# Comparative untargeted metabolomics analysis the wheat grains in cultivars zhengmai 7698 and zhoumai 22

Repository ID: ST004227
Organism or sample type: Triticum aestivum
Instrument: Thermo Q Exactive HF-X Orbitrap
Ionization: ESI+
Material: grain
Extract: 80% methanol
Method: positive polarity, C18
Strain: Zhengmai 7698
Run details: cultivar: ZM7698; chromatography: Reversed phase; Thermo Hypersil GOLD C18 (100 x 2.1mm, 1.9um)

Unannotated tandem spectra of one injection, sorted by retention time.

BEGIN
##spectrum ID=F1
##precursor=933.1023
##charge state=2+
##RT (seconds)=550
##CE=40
Peak m/z | Intensity
216.2977 | 100
542.3207 | 96
804.5539 | 57
146.9821 | 51
483.2462 | 49
543.3210 | 29
866.5239 | 28
805.5508 | 24
300.9754 | 21
745.4728 | 17
484.2529 | 14
433.4270 | 13
300.9424 | 12
806.5590 | 12
END

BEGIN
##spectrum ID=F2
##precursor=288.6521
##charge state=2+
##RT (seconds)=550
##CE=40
Peak m/z | Intensity
90.9771 | 100
220.9347 | 71
104.1073 | 16
184.0736 | 16
240.0998 | 12
272.1594 | 10
300.9527 | 10
86.0971 | 9
150.5475 | 8
150.0499 | 7
149.5489 | 7
67.0548 | 6
257.0632 | 6
272.6585 | 6
END

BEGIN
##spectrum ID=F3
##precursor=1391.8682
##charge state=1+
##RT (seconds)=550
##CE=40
Peak m/z | Intensity
804.5510 | 100
1323.8850 | 48
542.3215 | 45
146.9818 | 40
104.1074 | 37
483.2487 | 17
745.4783 | 15
1324.8746 | 11
805.5533 | 10
621.4836 | 5
1242.7573 | 5
337.2724 | 3
300.9437 | 3
599.5057 | 3
END

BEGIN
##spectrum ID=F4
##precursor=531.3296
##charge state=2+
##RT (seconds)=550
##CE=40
Peak m/z | Intensity
104.1072 | 100
86.0969 | 28
195.0032 | 25
502.3315 | 17
522.3187 | 6
124.9999 | 6
542.3106 | 6
204.0632 | 6
337.2740 | 6
81.0704 | 6
184.0729 | 5
486.2808 | 5
95.0858 | 5
501.7874 | 5
END

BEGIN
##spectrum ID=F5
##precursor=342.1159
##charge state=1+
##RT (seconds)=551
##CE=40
Peak m/z | Intensity
342.1163 | 100
216.8637 | 4
216.8862 | 3
300.9522 | 2
57.0707 | 2
181.0501 | 2
71.0860 | 1
216.9142 | 1
216.8449 | 1
60.0814 | 1
328.2318 | 1
END

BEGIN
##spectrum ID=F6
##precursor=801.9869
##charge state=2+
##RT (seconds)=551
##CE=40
Peak m/z | Intensity
213.4590 | 100
542.3221 | 63
502.3324 | 37
483.2487 | 29
300.9797 | 18
146.9816 | 17
163.0157 | 16
184.0742 | 16
124.9993 | 16
319.1949 | 14
661.4229 | 14
503.3317 | 12
520.2971 | 12
662.4294 | 12
END

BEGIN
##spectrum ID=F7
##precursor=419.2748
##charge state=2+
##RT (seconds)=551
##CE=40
Peak m/z | Intensity
279.6467 | 100
280.1484 | 25
157.5373 | 23
148.5320 | 16
184.0734 | 16
129.5244 | 14
104.1072 | 12
319.1936 | 8
86.0969 | 8
112.9911 | 8
138.5295 | 6
240.0994 | 5
337.2047 | 4
270.6414 | 4
END

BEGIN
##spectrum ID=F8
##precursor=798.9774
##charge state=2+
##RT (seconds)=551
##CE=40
Peak m/z | Intensity
519.2922 | 100
521.3073 | 73
213.3787 | 52
539.3119 | 49
184.0731 | 48
798.9792 | 32
1493.8640 | 28
539.8153 | 27
974.5162 | 21
1494.8380 | 18
300.9716 | 16
243.0838 | 16
502.3312 | 15
319.1948 | 14
END

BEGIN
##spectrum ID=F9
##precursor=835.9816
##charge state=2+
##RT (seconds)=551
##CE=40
Peak m/z | Intensity
542.3232 | 100
483.2466 | 76
146.9824 | 68
776.5255 | 45
300.9429 | 39
866.5217 | 33
710.9479 | 25
652.5380 | 24
300.9842 | 24
820.5098 | 17
768.5521 | 16
804.5483 | 16
679.2985 | 15
204.1737 | 14
END

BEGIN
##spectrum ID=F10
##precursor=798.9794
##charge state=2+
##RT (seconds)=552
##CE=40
Peak m/z | Intensity
519.2933 | 100
521.3083 | 78
184.0734 | 44
539.3149 | 39
300.9666 | 37
798.9861 | 36
539.8141 | 26
1493.8541 | 24
974.5135 | 18
243.0848 | 18
319.1944 | 15
473.1924 | 15
1494.8513 | 15
125.0005 | 14
END

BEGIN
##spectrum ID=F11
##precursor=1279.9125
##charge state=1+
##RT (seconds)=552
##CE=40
Peak m/z | Intensity
184.0734 | 100
104.1074 | 25
760.5865 | 25
125.0000 | 21
520.3396 | 17
542.3215 | 12
1279.9132 | 12
483.2474 | 5
213.8484 | 5
98.9846 | 4
185.0770 | 3
761.5934 | 2
146.9819 | 2
END

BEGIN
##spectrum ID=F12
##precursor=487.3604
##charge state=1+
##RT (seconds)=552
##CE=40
Peak m/z | Intensity
487.3603 | 100
473.1978 | 8
136.9311 | 4
154.9417 | 4
455.1868 | 3
210.9683 | 3
172.9525 | 2
228.9782 | 2
319.1940 | 1
474.2035 | 1
305.1577 | 1
337.2065 | 1
90.9768 | 1
300.9418 | 1
END

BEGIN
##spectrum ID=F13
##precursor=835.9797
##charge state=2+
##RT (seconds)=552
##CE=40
Peak m/z | Intensity
146.9818 | 100
300.9747 | 81
542.3179 | 54
776.5277 | 49
483.2474 | 45
866.5209 | 32
710.3395 | 31
184.0746 | 23
652.5305 | 20
300.9330 | 17
777.5229 | 15
1376.1995 | 14
477.3443 | 13
330.4977 | 12
END

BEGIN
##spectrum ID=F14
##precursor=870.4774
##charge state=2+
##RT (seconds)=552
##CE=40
Peak m/z | Intensity
300.9648 | 100
221.6153 | 54
221.6372 | 42
824.5370 | 28
221.5950 | 27
193.8019 | 27
429.9983 | 26
146.9822 | 26
517.3046 | 24
729.0621 | 23
649.0511 | 22
301.0186 | 21
END

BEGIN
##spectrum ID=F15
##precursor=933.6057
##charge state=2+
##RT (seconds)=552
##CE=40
Peak m/z | Intensity
300.9732 | 100
804.5527 | 74
542.3221 | 74
216.0435 | 57
216.0236 | 48
146.9816 | 48
483.2470 | 47
866.5187 | 44
710.1804 | 36
300.9260 | 34
502.3280 | 27
216.0034 | 27
216.0638 | 25
805.5471 | 24
END

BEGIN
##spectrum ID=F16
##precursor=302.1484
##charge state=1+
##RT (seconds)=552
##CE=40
Peak m/z | Intensity
214.4093 | 100
214.3832 | 42
END

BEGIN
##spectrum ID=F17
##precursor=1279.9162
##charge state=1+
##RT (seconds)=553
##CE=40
Peak m/z | Intensity
184.0733 | 100
760.5865 | 26
104.1073 | 25
124.9999 | 22
520.3393 | 19
1279.9103 | 13
542.3212 | 12
483.2467 | 6
98.9845 | 4
761.5950 | 3
146.9814 | 2
185.0768 | 2
521.3450 | 2
END

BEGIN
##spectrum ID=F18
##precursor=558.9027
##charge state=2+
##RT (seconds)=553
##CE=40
Peak m/z | Intensity
263.2371 | 100
280.2634 | 98
279.6471 | 83
104.1074 | 72
256.2634 | 44
245.2265 | 41
95.0860 | 41
81.0704 | 34
214.6227 | 26
109.1015 | 24
499.2216 | 22
86.0970 | 21
83.0861 | 19
319.1949 | 18
END

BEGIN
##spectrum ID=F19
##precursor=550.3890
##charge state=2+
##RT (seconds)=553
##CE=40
Peak m/z | Intensity
104.1073 | 100
319.1943 | 40
502.3293 | 26
337.2049 | 24
893.4011 | 20
86.0969 | 19
203.0081 | 12
894.4028 | 6
262.0816 | 6
410.7619 | 6
601.1610 | 5
180.9574 | 5
320.1980 | 4
503.3339 | 4
END

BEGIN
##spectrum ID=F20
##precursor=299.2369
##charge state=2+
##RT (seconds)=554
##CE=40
Peak m/z | Intensity
299.2367 | 100
168.6142 | 75
159.6089 | 67
169.1160 | 12
175.6222 | 11
160.1107 | 10
55.0550 | 5
177.6196 | 4
56.9656 | 4
180.1224 | 4
213.7585 | 3
69.0706 | 3
126.5673 | 3
240.1273 | 3
END

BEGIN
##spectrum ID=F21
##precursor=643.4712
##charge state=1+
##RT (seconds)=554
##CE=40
Peak m/z | Intensity
364.2157 | 100
336.2210 | 65
318.2105 | 36
84.9603 | 12
334.2066 | 9
316.1949 | 9
300.9802 | 7
365.2192 | 6
238.1118 | 3
252.1270 | 3
300.9369 | 3
337.2253 | 3
86.0967 | 2
463.2072 | 2
END

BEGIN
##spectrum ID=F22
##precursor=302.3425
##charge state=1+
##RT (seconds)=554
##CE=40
Peak m/z | Intensity
213.7657 | 100
END

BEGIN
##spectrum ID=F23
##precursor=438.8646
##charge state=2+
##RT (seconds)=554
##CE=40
Peak m/z | Intensity
299.2368 | 100
168.6142 | 58
159.6089 | 51
299.7387 | 33
169.1160 | 9
175.6222 | 9
160.1108 | 8
177.6197 | 3
300.2401 | 3
438.8644 | 2
180.1223 | 2
END

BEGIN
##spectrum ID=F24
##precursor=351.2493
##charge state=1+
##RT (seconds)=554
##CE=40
Peak m/z | Intensity
319.1924 | 100
351.2523 | 68
337.2016 | 68
56.9656 | 20
320.1972 | 11
338.2075 | 10
323.2444 | 6
216.8905 | 6
335.2087 | 5
71.9526 | 5
110.9756 | 5
90.9772 | 4
317.2018 | 4
336.2219 | 4
END

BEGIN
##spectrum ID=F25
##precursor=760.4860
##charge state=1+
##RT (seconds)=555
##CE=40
Peak m/z | Intensity
184.0732 | 100
86.0969 | 20
125.0000 | 17
60.0815 | 4
END

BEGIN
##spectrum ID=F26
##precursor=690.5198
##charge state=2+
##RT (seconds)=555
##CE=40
Peak m/z | Intensity
319.1945 | 100
502.3300 | 91
337.2054 | 82
410.7623 | 30
503.3335 | 24
411.2619 | 20
320.1965 | 19
411.7699 | 17
163.0159 | 14
124.9998 | 12
338.2078 | 12
504.3420 | 12
339.2181 | 10
351.2189 | 9
END

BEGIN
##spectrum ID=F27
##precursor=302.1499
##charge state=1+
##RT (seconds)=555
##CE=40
Peak m/z | Intensity
302.2454 | 100
302.1624 | 1
300.9445 | 1
300.9885 | 1
END

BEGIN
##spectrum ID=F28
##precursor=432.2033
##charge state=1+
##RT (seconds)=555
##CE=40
Peak m/z | Intensity
302.2451 | 100
303.2481 | 8
90.9770 | 4
300.9785 | 3
226.9520 | 2
END

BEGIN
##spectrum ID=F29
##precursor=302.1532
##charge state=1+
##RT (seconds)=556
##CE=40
Peak m/z | Intensity
302.2454 | 100
300.9835 | 1
300.9397 | 1
302.1650 | 1
END

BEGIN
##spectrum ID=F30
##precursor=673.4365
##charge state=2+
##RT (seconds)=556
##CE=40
Peak m/z | Intensity
214.2042 | 100
104.1074 | 89
542.3166 | 51
673.4337 | 38
203.0086 | 36
214.1783 | 35
804.5500 | 33
300.9487 | 29
262.0824 | 28
146.9814 | 26
502.3289 | 26
483.2492 | 20
125.0003 | 12
745.4788 | 11
END

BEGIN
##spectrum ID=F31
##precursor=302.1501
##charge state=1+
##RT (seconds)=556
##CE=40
Peak m/z | Intensity
302.2451 | 100
300.9613 | 1
302.3240 | 1
302.1615 | 1
302.3083 | 1
END

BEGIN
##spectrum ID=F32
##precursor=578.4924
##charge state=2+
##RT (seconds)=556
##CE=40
Peak m/z | Intensity
299.2368 | 100
168.6141 | 57
159.6088 | 50
299.7385 | 27
438.8647 | 24
439.3667 | 10
175.6221 | 7
169.1158 | 7
160.1105 | 6
177.6193 | 4
END

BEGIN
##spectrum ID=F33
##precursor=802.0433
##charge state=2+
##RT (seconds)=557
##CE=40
Peak m/z | Intensity
502.3302 | 100
802.0410 | 38
521.3018 | 34
214.6886 | 26
661.4220 | 26
163.0154 | 25
1100.7559 | 25
125.0000 | 24
503.3350 | 23
319.1936 | 23
184.0734 | 22
520.2952 | 20
522.3114 | 19
661.9245 | 19
END

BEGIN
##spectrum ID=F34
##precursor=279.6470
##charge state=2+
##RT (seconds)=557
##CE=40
Peak m/z | Intensity
263.2371 | 100
245.2264 | 60
95.0860 | 55
81.0705 | 50
69.0706 | 49
83.0861 | 44
109.1015 | 42
67.0549 | 30
55.0550 | 30
97.1016 | 26
123.1170 | 23
135.1169 | 16
121.1012 | 15
147.1169 | 15
END

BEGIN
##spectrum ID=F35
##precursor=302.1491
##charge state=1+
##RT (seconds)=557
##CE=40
Peak m/z | Intensity
216.0272 | 100
END

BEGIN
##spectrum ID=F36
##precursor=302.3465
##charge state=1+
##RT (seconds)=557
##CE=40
Peak m/z | Intensity
302.2454 | 100
300.9825 | 1
300.9383 | 1
302.3241 | 1
END

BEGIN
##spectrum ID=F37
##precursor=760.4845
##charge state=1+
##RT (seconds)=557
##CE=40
Peak m/z | Intensity
184.0732 | 100
86.0969 | 19
125.0000 | 15
60.0815 | 3
END

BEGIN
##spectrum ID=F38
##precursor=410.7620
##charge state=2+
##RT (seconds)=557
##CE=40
Peak m/z | Intensity
319.1942 | 100
502.3288 | 67
337.2047 | 64
86.0969 | 41
83.0861 | 36
97.0652 | 19
163.0155 | 16
320.1984 | 15
503.3320 | 14
109.0651 | 14
125.0000 | 13
69.0705 | 13
338.2088 | 10
81.0704 | 10
END

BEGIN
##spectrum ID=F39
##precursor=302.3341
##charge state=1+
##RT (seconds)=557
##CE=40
Peak m/z | Intensity
216.0080 | 100
END

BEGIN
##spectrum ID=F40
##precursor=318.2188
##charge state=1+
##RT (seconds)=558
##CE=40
Peak m/z | Intensity
316.1948 | 100
109.9916 | 91
56.9656 | 88
128.0020 | 84
96.9839 | 60
238.1116 | 54
252.1273 | 36
240.1274 | 35
184.0648 | 34
170.0491 | 31
114.9941 | 29
142.0177 | 28
266.1429 | 20
314.1779 | 20
END

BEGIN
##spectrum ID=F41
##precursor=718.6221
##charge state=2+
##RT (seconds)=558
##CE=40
Peak m/z | Intensity
577.5135 | 100
299.2370 | 47
168.6144 | 29
159.6089 | 22
438.8648 | 21
299.7387 | 21
439.3670 | 12
578.5173 | 10
576.5076 | 9
169.1156 | 6
300.9802 | 6
575.5057 | 5
319.1934 | 5
109.1014 | 5
END

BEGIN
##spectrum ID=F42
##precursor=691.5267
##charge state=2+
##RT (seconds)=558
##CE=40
Peak m/z | Intensity
213.7832 | 100
319.1948 | 93
502.3303 | 73
337.2050 | 66
504.3425 | 58
503.3333 | 40
339.2210 | 39
411.7697 | 35
320.1986 | 33
321.2077 | 30
338.2084 | 27
300.9477 | 20
124.9996 | 16
163.0152 | 15
END

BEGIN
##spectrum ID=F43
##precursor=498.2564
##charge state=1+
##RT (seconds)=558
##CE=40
Peak m/z | Intensity
437.2039 | 100
498.2567 | 97
167.9798 | 39
124.9377 | 33
184.0735 | 23
185.0770 | 9
186.0779 | 8
438.2072 | 8
62.9825 | 7
226.9516 | 6
86.0970 | 5
90.9772 | 5
185.9905 | 5
125.0000 | 4
END

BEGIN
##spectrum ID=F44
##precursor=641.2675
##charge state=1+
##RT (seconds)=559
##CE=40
Peak m/z | Intensity
461.2036 | 100
286.9905 | 70
641.2672 | 34
124.9380 | 11
462.2085 | 8
300.9543 | 6
268.9802 | 3
142.9480 | 2
461.2596 | 2
END

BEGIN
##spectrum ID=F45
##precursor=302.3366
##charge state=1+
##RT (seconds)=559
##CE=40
Peak m/z | Intensity
302.2451 | 100
300.9714 | 1
302.3279 | 1
302.1809 | 1
302.1657 | 1
END

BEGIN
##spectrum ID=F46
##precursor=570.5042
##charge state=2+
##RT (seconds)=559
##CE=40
Peak m/z | Intensity
430.8763 | 100
291.2481 | 78
431.3779 | 48
300.2534 | 46
160.6255 | 30
320.2433 | 27
291.7496 | 24
570.5071 | 20
169.6307 | 15
439.8816 | 15
300.7549 | 13
309.2586 | 7
371.2279 | 7
440.3825 | 7
END

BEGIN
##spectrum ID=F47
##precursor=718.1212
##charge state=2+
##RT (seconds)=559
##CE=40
Peak m/z | Intensity
576.5062 | 100
577.5129 | 40
299.2363 | 23
168.6137 | 13
159.6089 | 11
438.8654 | 9
575.5032 | 9
299.7392 | 7
109.1015 | 6
439.3685 | 6
300.9706 | 5
123.1167 | 3
160.1109 | 2
END

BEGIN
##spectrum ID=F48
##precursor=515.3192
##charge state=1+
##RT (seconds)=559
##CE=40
Peak m/z | Intensity
515.3188 | 100
300.9481 | 1
104.1069 | 1
END

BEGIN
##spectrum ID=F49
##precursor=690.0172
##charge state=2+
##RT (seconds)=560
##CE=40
Peak m/z | Intensity
319.1946 | 100
502.3290 | 99
337.2048 | 76
213.5863 | 46
410.7609 | 34
503.3333 | 19
163.0153 | 13
300.9601 | 12
338.2077 | 11
411.2619 | 11
125.0000 | 11
198.9742 | 11
411.3615 | 10
320.1980 | 10
END

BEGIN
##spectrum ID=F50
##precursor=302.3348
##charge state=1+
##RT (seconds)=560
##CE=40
Peak m/z | Intensity
213.3461 | 100
END

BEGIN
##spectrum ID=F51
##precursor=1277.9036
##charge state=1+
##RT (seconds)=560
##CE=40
Peak m/z | Intensity
184.0733 | 100
782.5687 | 20
124.9999 | 19
496.3394 | 11
1277.9021 | 8
98.9846 | 4
104.1074 | 2
END

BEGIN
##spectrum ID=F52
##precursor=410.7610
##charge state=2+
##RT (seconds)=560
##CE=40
Peak m/z | Intensity
319.1944 | 100
502.3292 | 71
337.2049 | 67
83.0861 | 56
86.0970 | 37
97.0653 | 25
109.0651 | 23
69.0706 | 19
320.1981 | 16
503.3325 | 16
124.9999 | 14
163.0155 | 14
81.0705 | 12
338.2079 | 11
END

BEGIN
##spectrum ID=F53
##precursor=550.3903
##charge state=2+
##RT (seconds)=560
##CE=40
Peak m/z | Intensity
319.1943 | 100
502.3289 | 91
337.2048 | 76
86.0969 | 33
503.3320 | 17
410.7620 | 14
124.9999 | 12
163.0156 | 12
320.1978 | 11
351.2207 | 10
338.2086 | 9
300.9665 | 6
411.2634 | 6
443.2555 | 5
END

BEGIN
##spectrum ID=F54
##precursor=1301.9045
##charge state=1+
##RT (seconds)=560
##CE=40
Peak m/z | Intensity
184.0733 | 100
782.5688 | 25
124.9999 | 20
520.3397 | 18
104.1073 | 15
1301.9019 | 9
98.9846 | 4
806.5630 | 2
783.5720 | 2
END

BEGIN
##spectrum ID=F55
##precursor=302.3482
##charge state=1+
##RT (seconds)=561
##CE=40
Peak m/z | Intensity
216.0292 | 100
END

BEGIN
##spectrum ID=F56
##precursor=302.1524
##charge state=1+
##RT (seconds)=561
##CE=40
Peak m/z | Intensity
216.0161 | 100
216.0422 | 38
END

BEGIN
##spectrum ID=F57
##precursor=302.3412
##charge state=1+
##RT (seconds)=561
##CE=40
Peak m/z | Intensity
302.2449 | 100
302.1630 | 1
302.3275 | 1
302.1803 | 1
END

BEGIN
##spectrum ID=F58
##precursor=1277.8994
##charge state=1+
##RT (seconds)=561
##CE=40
Peak m/z | Intensity
184.0733 | 100
125.0000 | 20
782.5689 | 19
496.3398 | 10
1277.9041 | 8
98.9846 | 4
104.1074 | 2
783.5725 | 2
END

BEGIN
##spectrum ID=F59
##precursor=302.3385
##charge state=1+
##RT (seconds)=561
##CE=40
Peak m/z | Intensity
216.0273 | 100
END

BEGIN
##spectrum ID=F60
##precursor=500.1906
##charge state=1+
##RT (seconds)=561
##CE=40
Peak m/z | Intensity
90.9771 | 100
220.9346 | 71
302.2454 | 67
439.2116 | 20
184.0730 | 13
213.7802 | 13
195.0036 | 11
86.0969 | 11
186.0779 | 10
457.2291 | 10
167.9797 | 8
185.0766 | 8
226.9509 | 8
124.9372 | 7
END

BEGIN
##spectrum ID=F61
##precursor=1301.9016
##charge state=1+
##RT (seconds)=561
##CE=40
Peak m/z | Intensity
184.0734 | 100
782.5684 | 27
124.9999 | 20
520.3394 | 19
104.1073 | 16
1301.9038 | 10
98.9848 | 4
806.5596 | 3
783.5749 | 2
518.3201 | 2
146.9817 | 2
END

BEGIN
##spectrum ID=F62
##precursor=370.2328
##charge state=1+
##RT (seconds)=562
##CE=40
Peak m/z | Intensity
302.2454 | 100
90.9771 | 80
303.2487 | 10
214.9674 | 6
58.0658 | 3
END

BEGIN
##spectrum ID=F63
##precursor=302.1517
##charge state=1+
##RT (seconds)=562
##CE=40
Peak m/z | Intensity
214.8503 | 100
END

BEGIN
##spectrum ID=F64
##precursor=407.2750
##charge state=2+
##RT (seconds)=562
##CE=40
Peak m/z | Intensity
240.0997 | 100
267.6472 | 80
313.2050 | 73
407.2755 | 70
184.0736 | 61
129.5245 | 43
157.5375 | 38
86.0970 | 36
124.9999 | 32
138.5297 | 25
276.6526 | 22
148.5323 | 22
331.2156 | 22
574.4507 | 22
END

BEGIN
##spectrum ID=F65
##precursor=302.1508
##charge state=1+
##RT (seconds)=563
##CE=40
Peak m/z | Intensity
302.2453 | 100
300.9726 | 1
302.1628 | 1
END

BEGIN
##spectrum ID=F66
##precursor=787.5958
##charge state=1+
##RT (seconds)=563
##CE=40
Peak m/z | Intensity
184.0734 | 100
185.0769 | 32
86.0969 | 25
186.0780 | 23
125.0000 | 20
87.1002 | 7
787.6045 | 5
60.0815 | 5
213.8445 | 4
127.0041 | 4
126.0033 | 3
98.9846 | 3
187.0814 | 3
213.8186 | 3
END

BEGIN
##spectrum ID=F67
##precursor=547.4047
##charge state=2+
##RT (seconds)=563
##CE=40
Peak m/z | Intensity
473.1974 | 100
268.2635 | 51
455.1867 | 35
407.2745 | 31
319.1940 | 29
154.9417 | 28
280.2632 | 24
136.9310 | 24
263.2371 | 24
408.2511 | 23
81.0705 | 21
210.9679 | 21
407.7760 | 20
337.2043 | 19
END

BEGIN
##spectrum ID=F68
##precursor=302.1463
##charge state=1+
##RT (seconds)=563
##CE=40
Peak m/z | Intensity
302.2452 | 100
302.3270 | 1
END

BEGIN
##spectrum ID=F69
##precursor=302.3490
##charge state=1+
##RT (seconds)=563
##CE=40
Peak m/z | Intensity
216.0345 | 100
215.9963 | 74
END

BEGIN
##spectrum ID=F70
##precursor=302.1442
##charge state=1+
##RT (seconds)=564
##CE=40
Peak m/z | Intensity
215.7583 | 100
END

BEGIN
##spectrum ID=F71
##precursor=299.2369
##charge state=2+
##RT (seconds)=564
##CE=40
Peak m/z | Intensity
299.2366 | 100
168.6141 | 65
159.6088 | 63
160.1105 | 10
169.1157 | 9
175.6220 | 9
55.0550 | 5
177.6194 | 5
69.0706 | 3
56.9655 | 3
240.1271 | 3
140.5825 | 2
180.1225 | 2
238.1118 | 2
END

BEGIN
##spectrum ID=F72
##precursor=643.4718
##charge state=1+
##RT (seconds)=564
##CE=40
Peak m/z | Intensity
364.2158 | 100
336.2211 | 70
318.2104 | 38
84.9602 | 13
334.2050 | 8
365.2194 | 6
316.1961 | 6
337.2238 | 5
300.9785 | 5
364.2690 | 3
238.1126 | 3
336.1747 | 3
332.1902 | 2
364.1622 | 2
END

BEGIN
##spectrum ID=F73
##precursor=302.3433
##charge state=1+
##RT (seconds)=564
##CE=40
Peak m/z | Intensity
216.0025 | 100
216.0307 | 47
END

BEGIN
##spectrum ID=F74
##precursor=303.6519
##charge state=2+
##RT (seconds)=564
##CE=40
Peak m/z | Intensity
213.8384 | 100
300.9481 | 18
62.4279 | 14
300.9887 | 11
213.8137 | 10
END

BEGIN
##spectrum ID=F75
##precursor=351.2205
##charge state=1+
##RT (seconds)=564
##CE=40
Peak m/z | Intensity
319.1910 | 100
337.2043 | 72
56.9655 | 21
324.2209 | 16
323.2450 | 11
84.9602 | 10
320.1956 | 10
338.2081 | 9
90.9771 | 8
335.2094 | 7
336.2197 | 6
110.9756 | 6
317.2001 | 4
71.9524 | 4
END

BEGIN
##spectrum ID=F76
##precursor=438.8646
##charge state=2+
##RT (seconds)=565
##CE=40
Peak m/z | Intensity
299.2365 | 100
159.6087 | 55
168.6140 | 52
299.7385 | 34
319.1941 | 16
337.2044 | 9
160.1105 | 9
169.1157 | 8
175.6220 | 8
393.2311 | 6
177.6193 | 4
300.2399 | 3
302.2449 | 2
69.0704 | 2
END

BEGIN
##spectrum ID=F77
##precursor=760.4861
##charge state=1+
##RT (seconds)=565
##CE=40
Peak m/z | Intensity
184.0732 | 100
86.0969 | 21
124.9999 | 17
60.0815 | 4
167.9799 | 2
124.9377 | 2
71.0736 | 2
END

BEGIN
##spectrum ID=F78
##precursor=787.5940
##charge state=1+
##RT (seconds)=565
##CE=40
Peak m/z | Intensity
184.0733 | 100
185.0769 | 32
86.0969 | 26
186.0778 | 24
124.9999 | 23
87.1001 | 7
213.8636 | 6
60.0815 | 5
787.5977 | 5
127.0042 | 4
187.0813 | 3
126.0034 | 3
98.9844 | 3
71.0736 | 2
END

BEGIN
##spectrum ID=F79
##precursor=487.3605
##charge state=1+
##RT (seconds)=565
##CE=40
Peak m/z | Intensity
487.3609 | 100
473.1978 | 9
154.9416 | 5
455.1864 | 5
136.9311 | 4
214.0256 | 4
90.9769 | 4
210.9680 | 3
350.8915 | 3
213.9998 | 2
172.9524 | 2
228.9778 | 2
319.1926 | 2
220.9354 | 2
END

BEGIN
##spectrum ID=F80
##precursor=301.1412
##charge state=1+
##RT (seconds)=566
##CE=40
Peak m/z | Intensity
301.1410 | 100
131.0190 | 2
245.0790 | 2
146.0667 | 1
55.0548 | 1
286.3483 | 1
67.0546 | 1
53.0195 | 1
END

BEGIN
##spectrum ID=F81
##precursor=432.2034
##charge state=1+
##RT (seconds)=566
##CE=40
Peak m/z | Intensity
302.2455 | 100
90.9771 | 8
226.9512 | 5
303.2490 | 4
299.2376 | 4
158.9642 | 4
293.2379 | 4
227.9539 | 3
217.8712 | 3
217.8974 | 3
152.9473 | 2
END

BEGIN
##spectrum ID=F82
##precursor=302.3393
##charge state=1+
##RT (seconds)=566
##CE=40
Peak m/z | Intensity
214.2690 | 100
END

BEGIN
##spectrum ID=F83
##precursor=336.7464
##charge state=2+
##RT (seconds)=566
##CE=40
Peak m/z | Intensity
81.0704 | 100
95.0859 | 89
67.0549 | 78
69.0705 | 46
109.1014 | 45
197.1194 | 44
336.7473 | 40
131.0016 | 37
55.0550 | 36
149.0121 | 33
83.0861 | 33
319.1935 | 29
93.0703 | 26
263.2366 | 22
END

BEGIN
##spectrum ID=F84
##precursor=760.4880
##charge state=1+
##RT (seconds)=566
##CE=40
Peak m/z | Intensity
184.0732 | 100
86.0969 | 21
124.9999 | 17
60.0815 | 3
167.9798 | 3
124.9377 | 2
71.0735 | 2
END

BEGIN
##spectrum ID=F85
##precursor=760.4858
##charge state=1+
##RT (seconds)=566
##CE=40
Peak m/z | Intensity
184.0732 | 100
86.0969 | 20
124.9999 | 17
760.4746 | 4
60.0815 | 4
167.9798 | 2
124.9377 | 2
END

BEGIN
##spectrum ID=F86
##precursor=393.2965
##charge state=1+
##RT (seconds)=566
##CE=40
Peak m/z | Intensity
319.1945 | 100
393.2975 | 95
337.2050 | 77
56.9656 | 19
320.1983 | 11
351.2208 | 10
338.2081 | 9
110.9757 | 5
71.9525 | 4
128.9862 | 3
360.2220 | 3
97.9679 | 3
300.9708 | 3
98.9758 | 2
END

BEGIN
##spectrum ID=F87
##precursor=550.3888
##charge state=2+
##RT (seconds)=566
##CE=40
Peak m/z | Intensity
319.1943 | 100
502.3291 | 88
337.2050 | 72
86.0970 | 32
503.3320 | 17
410.7620 | 14
163.0156 | 13
125.0001 | 12
338.2098 | 10
320.1977 | 9
351.2191 | 8
300.9709 | 8
411.2626 | 8
443.2537 | 7
END

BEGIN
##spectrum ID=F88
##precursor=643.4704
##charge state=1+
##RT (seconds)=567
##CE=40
Peak m/z | Intensity
364.2157 | 100
336.2210 | 93
318.2102 | 41
300.9501 | 23
84.9602 | 17
334.2048 | 12
365.2190 | 7
316.1961 | 7
514.0994 | 6
308.9873 | 6
98.9317 | 5
66.0160 | 5
END

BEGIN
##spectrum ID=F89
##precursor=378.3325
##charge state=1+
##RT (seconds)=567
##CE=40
Peak m/z | Intensity
215.7620 | 100
378.3274 | 84
300.9583 | 25
END

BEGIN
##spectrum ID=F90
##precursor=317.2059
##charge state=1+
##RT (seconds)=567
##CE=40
Peak m/z | Intensity
317.2088 | 100
56.9655 | 34
110.9756 | 18
128.9861 | 11
71.9526 | 9
97.9679 | 7
62.9825 | 6
143.0018 | 4
227.0961 | 4
279.1271 | 3
171.0327 | 3
105.0014 | 3
119.0168 | 3
185.0489 | 3
END

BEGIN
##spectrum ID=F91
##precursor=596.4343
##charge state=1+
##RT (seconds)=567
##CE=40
Peak m/z | Intensity
317.1781 | 100
335.1897 | 17
56.9655 | 6
318.1820 | 5
283.0192 | 5
324.1987 | 4
110.9757 | 3
596.4378 | 3
349.2065 | 2
90.9768 | 2
END
